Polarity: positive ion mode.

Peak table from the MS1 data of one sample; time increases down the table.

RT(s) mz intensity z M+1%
1483 282.279 4.3e5 - -
1483 202.996 3.7e5 - -
1483 203.971 3.6e5 - -
1483 317.241 3.3e5 - -
1483 186.058 2.7e5 - -
1483 431.033 2.1e5 - -
1483 395.220 1.8e5 - -
1486 199.029 1.2e6 - -
1486 224.186 6.3e5 - -
1486 154.990 6.1e5 - -
1486 245.993 5.8e5 - -
1486 304.175 5.1e5 - -
1486 224.012 3.5e5 - -
1486 264.004 2.6e5 - -
1486 223.096 2.3e5 - -
1489 201.976 6.0e5 - -
1489 228.986 5.0e5 - -
1489 199.975 3.3e5 - -
1489 262.987 3.0e5 - -
1489 235.014 2.6e5 - -
1492 204.967 7.3e5 - -
1492 473.225 7.1e5 - -
1492 158.961 5.8e5 - -
1492 196.017 5.1e5 - -
1492 200.996 3.5e5 - -
1492 200.991 2.5e5 - -
1495 306.892 5.2e5 - -
1495 309.131 5.2e5 - -
1495 271.227 4.7e5 - -
1495 213.185 4.7e5 - -
1495 217.180 4.5e5 - -
1495 247.658 3.4e5 - -
1495 357.123 2.2e5 - -
1495 444.272 2.2e5 - -
1495 227.144 2.1e5 - -
1498 251.164 7.9e5 - -
1498 201.976 6.7e5 - -
1498 167.013 3.8e5 - -
1498 186.058 3.3e5 - -
1498 139.988 3.0e5 - -
1498 158.003 2.7e5 - -
1498 273.206 2.6e5 - -
1502 207.159 6.6e5 - -
1502 154.990 6.0e5 - -
1502 214.090 4.6e5 - -
1502 405.263 4.0e5 - -
1502 228.007 3.7e5 - -
1502 229.141 3.1e5 - -
1502 300.921 3.0e5 - -
1502 368.301 2.5e5 - -
1502 171.993 1.8e5 - -
1505 388.986 8.4e5 - -
1505 223.988 7.2e5 - -
1505 281.172 5.9e5 - -
1505 251.200 2.3e5 - -
1505 316.914 2.1e5 - -
1505 180.990 1.8e5 - -
1508 239.225 7.9e5 - -
1508 277.965 6.3e5 - -
1508 241.216 4.9e5 - -
1508 156.991 3.8e5 - -
1508 223.096 2.9e5 - -
1508 269.211 2.9e5 - -
1508 286.238 2.8e5 - -
1508 449.354 2.3e5 - -
1508 185.023 1.8e5 - -
1508 292.084 1.8e5 - -
1508 300.201 1.4e5 - -
1511 186.981 8.9e5 - -
1511 224.186 6.1e5 - -
1511 251.185 5.1e5 - -
1511 211.004 4.0e5 - -
1511 197.993 3.7e5 - -
1511 227.175 3.5e5 - -
1511 139.988 3.3e5 - -
1511 421.322 3.0e5 - -
1511 181.988 2.8e5 - -
1511 228.007 2.7e5 - -
1511 171.993 2.6e5 - -
1511 200.991 2.5e5 - -
1511 229.097 2.5e5 - -
1511 244.023 2.3e5 - -
1511 215.164 2.1e5 - -
1511 272.902 1.8e5 - -
1514 284.911 8.9e5 - -
1514 258.886 4.5e5 - -
1514 269.247 3.0e5 - -
1514 556.442 2.6e5 - -
1514 211.169 2.5e5 - -
1514 397.191 2.4e5 - -
1514 141.983 2.0e5 - -
1514 301.888 1.6e5 - -
1517 145.299 1.2e6 - -
1517 199.029 7.4e5 - -
1517 283.263 3.0e5 - -
1517 555.293 2.6e5 - -
1517 257.247 1.7e5 - -
1521 349.179 1.1e6 - -
1521 313.143 6.2e5 - -
1521 304.175 4.9e5 - -
